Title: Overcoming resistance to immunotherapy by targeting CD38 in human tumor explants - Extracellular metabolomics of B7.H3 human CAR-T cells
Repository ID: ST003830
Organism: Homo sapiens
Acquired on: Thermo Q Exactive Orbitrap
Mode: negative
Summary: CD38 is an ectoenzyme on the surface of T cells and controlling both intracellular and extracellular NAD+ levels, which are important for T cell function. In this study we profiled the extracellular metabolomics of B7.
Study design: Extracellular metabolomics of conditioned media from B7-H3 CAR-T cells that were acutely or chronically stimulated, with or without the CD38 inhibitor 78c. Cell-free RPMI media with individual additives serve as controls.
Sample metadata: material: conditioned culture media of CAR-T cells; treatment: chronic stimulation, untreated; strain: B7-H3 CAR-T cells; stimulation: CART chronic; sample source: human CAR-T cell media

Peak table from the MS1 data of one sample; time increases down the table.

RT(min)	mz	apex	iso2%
1.94	181.054	1.6e6	-
1.94	396.087	8.8e5	-
1.94	185.118	7.8e5	-
1.94	501.215	7.7e5	-
1.94	169.123	7.4e5	-
1.94	351.217	6.5e5	-
1.94	167.107	6.4e5	-
1.94	395.065	5.7e5	-
1.96	483.168	2.0e6	-
1.96	368.067	1.4e6	-
1.96	631.252	1.3e6	-
1.96	149.009	1.1e6	-
1.96	351.184	9.7e5	-
1.96	385.075	9.0e5	-
1.96	347.107	6.5e5	-
1.96	699.218	5.6e5	-
1.98	645.268	1.8e6	-
1.98	174.038	1.5e6	-
1.98	353.233	1.0e6	-
1.98	659.284	7.6e5	-
1.98	192.031	7.1e5	-
1.99	74.005	1.9e6	-
1.99	281.560	9.1e5	-
1.99	74.356	6.1e5	-
1.99	72.997	4.2e5	-
2.01	83.274	2.2e6	-
2.01	227.038	1.8e6	-
2.01	705.148	1.5e6	-
2.01	74.246	1.5e6	-
2.01	272.124	1.2e6	-
2.01	106.041	1.1e6	-
2.01	74.245	9.7e5	-
2.01	369.067	9.4e5	-
2.01	99.986	8.4e5	-
2.01	72.999	6.7e5	-
2.01	151.040	6.4e5	-
2.01	489.423	5.6e5	-
2.01	199.134	5.1e5	-
2.01	91.740	4.4e5	-
2.01	187.134	4.2e5	-
2.03	149.043	1.3e6	-
2.03	433.047	1.1e6	-
2.03	544.177	1.0e6	-
2.03	365.215	8.3e5	-
2.03	229.017	6.9e5	-
2.03	173.118	6.3e5	-
2.03	72.277	6.1e5	-
2.03	74.357	4.1e5	-
2.03	83.525	4.0e5	-
2.05	201.113	1.0e6	-
2.07	199.006	1.9e6	-
2.07	155.107	1.1e6	-
2.07	533.051	5.2e5	-
2.09	305.096	1.5e6	-
2.09	95.980	1.2e6	-
2.09	190.033	9.7e5	-
2.09	233.092	9.5e5	-
2.09	329.649	6.6e5	-
2.09	208.043	6.6e5	-
2.09	329.093	6.5e5	-
2.09	395.066	6.3e5	-
2.09	288.619	5.9e5	-
2.09	287.085	5.7e5	-
2.09	615.233	4.7e5	-
2.11	185.097	2.0e6	15
2.11	323.106	7.8e5	-
2.11	341.280	6.9e5	-
2.11	507.056	4.1e5	-
2.11	335.222	2.6e5	-
2.11	169.087	2.2e5	-
2.13	347.243	1.4e6	-
2.13	521.104	9.1e5	-
2.13	495.125	8.1e5	-
2.13	109.040	4.9e5	-
2.13	170.073	4.9e5	-
2.13	140.071	4.1e5	-
2.13	209.009	3.2e5	-
2.13	93.034	2.7e5	-
2.13	256.085	2.6e5	-
2.13	102.056	2.5e5	-
2.13	333.206	2.5e5	-
2.13	170.118	2.1e5	-
2.15	514.283	2.1e6	-
2.15	107.050	1.9e6	-
2.15	141.092	8.0e5	-
2.15	142.099	6.6e5	-
2.15	263.627	6.6e5	-
2.15	319.227	6.2e5	-
2.15	291.134	2.5e5	-
2.15	269.139	2.4e5	-
2.15	262.619	2.4e5	-
2.17	171.102	2.2e6	-
2.17	349.086	1.2e6	-
2.17	228.160	1.1e6	-
2.17	319.075	8.4e5	-
2.17	159.102	7.4e5	-
2.17	188.006	6.4e5	-
2.17	242.012	5.8e5	-
2.17	300.157	4.5e5	-
2.17	317.211	4.3e5	-
2.17	199.769	4.2e5	-
2.17	221.154	3.7e5	-
2.17	155.086	3.6e5	-
2.17	285.125	3.6e5	-
2.17	283.191	3.0e5	-
2.17	613.154	2.8e5	-
2.17	113.060	2.7e5	-
2.17	196.097	2.7e5	-
2.17	281.160	2.4e5	-
2.17	537.099	2.3e5	-
2.17	213.113	2.3e5	-
2.17	418.041	2.3e5	-
2.17	230.012	2.3e5	-
2.17	313.119	2.2e5	-
2.17	297.170	2.0e5	-
2.17	263.129	2.0e5	-
2.19	237.124	2.3e6	-
2.19	464.301	1.9e6	-
2.19	245.129	1.6e6	-
2.19	297.134	1.2e6	-
2.19	157.087	1.1e6	-
2.19	487.120	7.5e5	-
2.19	255.630	7.0e5	-
2.19	301.121	6.5e5	-
2.19	145.087	5.9e5	-
2.19	183.102	5.4e5	-
2.19	386.208	5.2e5	-
2.19	111.045	5.1e5	-
2.19	127.076	4.8e5	-
2.19	381.210	4.5e5	-
2.19	80.965	3.8e5	-
2.19	408.123	3.8e5	-
2.19	512.267	3.8e5	-
2.19	190.050	3.8e5	-
2.19	154.087	3.6e5	-
2.19	273.170	3.5e5	-
2.19	461.141	3.5e5	-
2.19	462.285	3.0e5	-
2.19	163.076	2.8e5	-
2.19	261.106	2.7e5	-
2.19	132.056	2.5e5	-
2.19	201.103	2.3e5	-
2.19	225.617	2.2e5	-
2.19	271.191	2.1e5	-
2.19	215.082	2.0e5	-
2.19	299.186	2.0e5	-
2.20	272.140	2.0e6	-
2.20	174.056	1.1e6	-
2.20	473.203	1.0e6	-
2.20	178.087	1.0e6	-
2.20	236.092	8.6e5	-
2.20	279.080	8.4e5	-
2.20	504.147	7.5e5	-
2.20	149.060	5.8e5	-
2.20	464.185	5.4e5	-
2.20	538.130	5.0e5	-
2.20	236.038	4.8e5	-
2.20	231.589	4.5e5	-
2.20	203.557	4.4e5	-
2.20	107.036	3.8e5	-
2.20	184.097	3.3e5	-
2.20	548.146	3.3e5	-
2.20	151.984	2.8e5	-
2.20	154.022	2.7e5	-
2.20	317.114	2.5e5	-
2.20	199.097	2.5e5	-
2.20	238.108	2.3e5	-
2.20	315.181	2.3e5	-
2.20	214.144	2.3e5	-
2.20	240.583	2.2e5	-
2.20	503.115	2.2e5	-
2.20	135.045	2.2e5	-
2.20	467.654	2.1e5	-
2.22	202.108	1.4e6	-
2.22	200.986	3.1e5	-
2.22	474.077	2.0e5	-
2.24	185.027	2.9e5	-
2.28	272.882	6.9e5	-
2.28	138.056	4.4e5	-
2.28	151.051	3.0e5	-
2.28	153.029	2.2e5	-
2.30	226.017	1.8e6	-
2.30	207.012	5.1e5	-
2.30	129.060	4.1e5	-
2.30	195.905	4.0e5	-
2.30	326.987	3.3e5	-
2.32	129.059	2.6e5	-
2.34	237.051	5.4e5	-
2.36	144.045	7.3e5	-
2.36	165.067	4.7e5	-
2.38	129.051	3.4e5	-
2.38	115.003	2.1e5	-
2.40	125.024	1.4e6	-
2.40	145.014	3.9e5	-
2.40	131.060	3.5e5	-
2.42	112.985	1.3e6	-
2.42	213.963	2.5e5	-
2.44	123.045	3.8e5	-
2.44	140.035	2.0e5	-
2.46	199.007	1.6e6	6
2.48	152.035	2.5e5	-
2.48	336.898	2.3e5	-
2.50	174.056	1.0e6	-
2.50	176.071	8.9e5	-
2.50	222.897	7.8e5	-
2.50	220.936	2.2e5	-
2.50	143.035	2.2e5	-
2.50	166.888	2.0e5	-
2.51	164.891	1.7e6	-
2.51	149.001	1.2e6	-
2.51	224.894	8.1e5	-
2.51	228.033	5.3e5	-
2.51	113.024	4.0e5	-
2.51	226.891	2.7e5	-
2.51	137.024	2.4e5	-
2.51	320.895	2.2e5	-
2.53	232.924	5.1e5	-
2.53	138.019	3.3e5	-
2.55	151.040	3.3e5	-
2.55	206.082	2.3e5	-
2.57	171.012	1.7e6	6
2.57	121.029	1.3e6	-
2.57	100.985	1.1e6	-
2.57	227.997	2.2e5	-
2.61	241.073	4.6e5	-
2.61	366.032	3.0e5	-
2.61	74.991	2.1e5	-
2.63	483.115	2.0e5	-
2.65	239.019	4.6e5	-
2.67	165.055	5.4e5	-
2.67	182.082	2.7e5	-
2.67	192.057	2.1e5	-
2.67	172.098	2.1e5	-
2.69	131.071	6.4e5	-
2.71	139.007	6.1e5	-
2.71	83.014	3.6e5	-
2.71	131.036	2.0e5	-
2.73	192.075	2.4e5	-
2.75	74.024	5.8e5	-
2.75	393.041	2.6e5	-
2.75	385.140	2.3e5	-
2.77	129.019	1.2e6	-
2.77	100.985	1.1e6	-
2.77	232.924	6.8e5	-
2.77	154.998	6.3e5	-
2.77	214.048	3.8e5	-
2.77	223.072	3.0e5	-
2.79	321.091	3.4e5	-
2.79	171.066	3.1e5	-
2.81	116.043	2.6e5	-
2.81	209.093	2.3e5	-
2.81	241.119	2.2e5	-
2.83	217.035	3.9e5	-
2.83	155.035	3.4e5	-
2.85	198.040	2.1e5	-
2.87	226.017	1.9e6	-
2.87	139.007	1.5e6	-
2.87	158.082	1.4e6	-
2.87	242.012	1.1e6	6
2.87	220.064	4.6e5	-
2.89	258.920	5.9e5	-
2.90	105.019	5.8e5	-
2.92	121.040	1.2e6	-
2.92	137.940	7.5e5	-
2.92	109.029	4.9e5	-
2.92	132.056	3.9e5	-
2.92	145.052	3.0e5	-
2.92	163.062	2.9e5	-
2.92	194.049	2.5e5	-
2.92	148.051	2.4e5	-
2.92	121.052	2.4e5	-
2.92	131.036	2.2e5	-
2.92	159.067	2.0e5	-
2.94	95.980	1.1e6	-
2.94	83.991	5.0e5	-
2.94	156.066	3.7e5	-
2.94	225.040	2.6e5	-
2.96	128.017	7.4e5	-
2.96	209.045	5.7e5	-
2.96	298.913	3.5e5	-
2.96	91.055	2.4e5	-
2.98	178.042	2.9e5	-
3.00	200.032	5.4e5	-
3.00	143.071	2.7e5	-
3.00	352.016	2.5e5	-
3.00	247.028	2.1e5	-
3.00	203.083	2.0e5	-
3.02	134.061	2.2e6	-
3.02	144.045	5.8e5	-
3.02	188.092	5.2e5	-
3.02	424.126	3.7e5	-
3.02	190.054	3.0e5	-
3.02	205.035	2.3e5	-
3.02	157.050	2.0e5	-
3.04	227.019	2.2e6	-
3.04	188.035	7.6e5	-
3.04	357.061	2.9e5	-
3.04	172.025	2.2e5	-
3.04	203.002	2.2e5	-
3.06	178.059	3.3e5	-
3.06	258.007	3.3e5	-
3.06	293.106	2.8e5	-
3.08	423.122	1.6e6	-
3.08	76.970	1.4e6	-
3.08	211.057	5.1e5	-
3.08	165.019	3.1e5	-
3.08	186.040	2.6e5	-
3.10	165.078	4.4e5	-
3.10	345.145	2.8e5	-
3.10	778.186	2.1e5	-
3.12	117.055	1.1e6	-
3.12	245.092	4.0e5	-
3.12	178.027	2.5e5	-
3.14	95.025	3.8e5	-
3.16	730.092	1.1e6	-
3.16	682.210	6.3e5	-
3.16	777.182	5.4e5	-
3.16	353.013	2.7e5	-
3.16	352.974	2.4e5	-
3.16	162.903	2.0e5	-
3.17	354.029	2.8e5	-
3.19	76.970	1.5e6	-
3.19	328.151	1.1e6	-
3.19	123.902	3.6e5	-
3.19	177.018	3.4e5	-
3.19	161.045	3.2e5	-
3.19	79.957	3.0e5	-
3.19	121.052	2.1e5	-
3.21	729.088	2.3e6	-
3.21	128.933	2.2e6	-
3.21	83.014	1.2e6	-
3.21	189.067	8.3e5	-
3.21	415.023	5.9e5	-
3.21	88.264	4.9e5	-
3.21	154.014	3.1e5	-
3.21	526.185	2.7e5	-
3.23	176.038	5.3e5	-
3.23	391.004	5.2e5	15
3.23	731.091	3.4e5	-
3.23	648.999	3.3e5	-
3.23	527.013	3.0e5	-
3.23	226.017	2.9e5	-
3.25	125.035	9.7e5	-
3.25	84.943	7.9e5	-
3.25	353.078	6.8e5	-
3.27	117.055	2.3e6	-
3.27	82.946	1.1e6	-
3.27	130.930	4.2e5	-
3.27	285.025	2.0e5	-
3.29	705.160	1.0e6	-
3.31	199.024	3.4e5	-
3.33	565.121	3.7e5	-
3.33	248.973	2.5e5	-
3.33	276.931	2.3e5	-
3.35	117.055	2.3e6	-
3.35	144.066	4.5e5	-
3.35	151.040	2.4e5	-
3.35	152.986	2.2e5	-
3.35	300.108	2.1e5	-
3.37	257.030	6.7e5	-
3.37	223.024	6.5e5	-
3.37	242.012	5.8e5	-
3.39	166.998	1.8e6	-
3.39	379.142	4.9e5	-
3.39	203.002	3.0e5	-
3.41	238.071	6.8e5	-
3.43	161.009	2.6e5	-
3.45	198.954	6.2e5	-
3.45	135.030	5.8e5	-
3.45	217.035	5.8e5	-
3.45	117.019	4.5e5	-
3.47	124.991	4.7e5	-
3.47	133.041	4.3e5	-
3.47	168.030	2.7e5	-
3.51	172.958	2.2e6	-
3.51	232.924	9.3e5	-
3.51	188.002	3.6e5	-
3.51	218.996	2.1e5	-
3.53	132.056	4.5e5	-
3.53	121.052	2.4e5	-
3.53	131.036	2.4e5	-
3.53	171.067	2.4e5	-
3.53	163.062	2.3e5	-
3.54	139.076	2.8e5	-
3.60	203.019	4.7e5	-
3.60	281.089	3.8e5	-
3.60	383.059	2.5e5	-
3.60	147.030	2.3e5	-
3.60	193.061	2.1e5	-
3.60	227.067	2.0e5	-
3.62	357.101	1.9e6	-
3.62	255.088	1.8e6	-
3.62	87.045	1.7e6	-
3.62	228.051	1.1e6	-
3.62	147.066	2.6e5	-
3.62	299.040	2.2e5	-
3.64	137.035	3.3e5	-
3.64	357.044	2.8e5	-
3.64	165.055	2.7e5	-
3.64	162.960	2.4e5	-
